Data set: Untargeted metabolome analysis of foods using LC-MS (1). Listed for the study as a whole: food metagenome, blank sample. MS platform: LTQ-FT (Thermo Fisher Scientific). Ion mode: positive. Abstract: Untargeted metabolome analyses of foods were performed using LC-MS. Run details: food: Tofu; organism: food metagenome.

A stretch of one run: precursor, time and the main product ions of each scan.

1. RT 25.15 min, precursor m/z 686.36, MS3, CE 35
(220.660 136)
(240.181 125)
(351.558 128)
(369.276 213)
(371.062 242)
(480.283 225)
(498.308 84)
(557.372 359)
(567.151 178)
(614.584 501)
(637.940 300)
(674.739 999)

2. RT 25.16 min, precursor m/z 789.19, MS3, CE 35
(527.805 436)
(666.895 517)
(668.547 352)
(671.849 839)
(676.559 978)
(702.594 415)
(714.488 619)
(717.480 376)
(732.265 737)
(737.156 805)
(741.279 999)
(745.939 749)
(749.894 427)
(755.427 414)
(771.278 418)
(772.222 673)
(775.055 485)
(780.271 775)

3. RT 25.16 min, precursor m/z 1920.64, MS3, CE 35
(1741.776 224)
(1782.855 156)
(1807.471 172)
(1816.907 999)
(1838.776 190)
(1845.318 176)
(1846.543 235)
(1856.227 197)
(1859.003 758)
(1864.771 247)
(1873.642 245)
(1875.050 178)
(1891.135 222)
(1900.011 478)
(1900.917 147)
(1902.576 352)
(1904.619 205)
(1906.307 542)

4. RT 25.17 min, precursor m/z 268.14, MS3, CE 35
(212.054 999)
(252.117 67)

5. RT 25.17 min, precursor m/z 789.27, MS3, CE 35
(397.137 240)
(518.462 249)
(557.263 240)
(594.049 474)
(616.795 532)
(634.295 378)
(668.644 523)
(676.402 280)
(677.103 274)
(681.883 253)
(716.431 761)
(732.123 576)
(746.181 875)
(758.656 342)
(768.561 296)
(771.643 621)
(780.598 999)
(781.746 357)

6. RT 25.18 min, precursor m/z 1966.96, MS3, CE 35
(1770.465 159)
(1810.311 134)
(1813.303 145)
(1887.491 88)
(1900.400 101)
(1925.269 318)
(1928.257 123)
(1930.894 178)
(1937.961 99)
(1945.177 367)
(1946.095 230)
(1947.916 312)
(1956.605 682)
(1957.426 119)
(1958.485 98)
(1959.565 999)
(1961.255 140)
(1964.170 116)

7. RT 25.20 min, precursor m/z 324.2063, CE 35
(268.208 999)

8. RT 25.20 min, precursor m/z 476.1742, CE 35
(152.022 67)
(170.124 140)
(414.257 50)
(422.281 62)
(440.272 172)
(458.212 999)

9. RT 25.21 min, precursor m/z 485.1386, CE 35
(305.063 133)
(323.007 999)
(356.252 56)
(359.282 139)
(369.988 65)
(428.277 115)
(440.679 129)
(442.081 327)
(442.706 43)
(451.088 44)
(467.362 56)
(468.096 59)
(478.973 370)

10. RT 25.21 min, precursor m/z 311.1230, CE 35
(136.007 46)
(164.987 175)
(182.082 999)
(265.000 31)
(293.230 135)
(294.214 78)

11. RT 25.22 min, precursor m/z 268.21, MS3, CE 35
(212.050 999)
(252.127 78)

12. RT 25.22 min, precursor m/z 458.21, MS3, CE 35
(136.076 33)
(151.953 238)
(214.242 38)
(278.213 34)
(296.320 83)
(356.338 36)
(360.179 38)
(368.257 42)
(378.253 105)
(396.096 110)
(404.306 143)
(414.294 48)
(422.290 253)
(440.308 999)
(441.306 33)
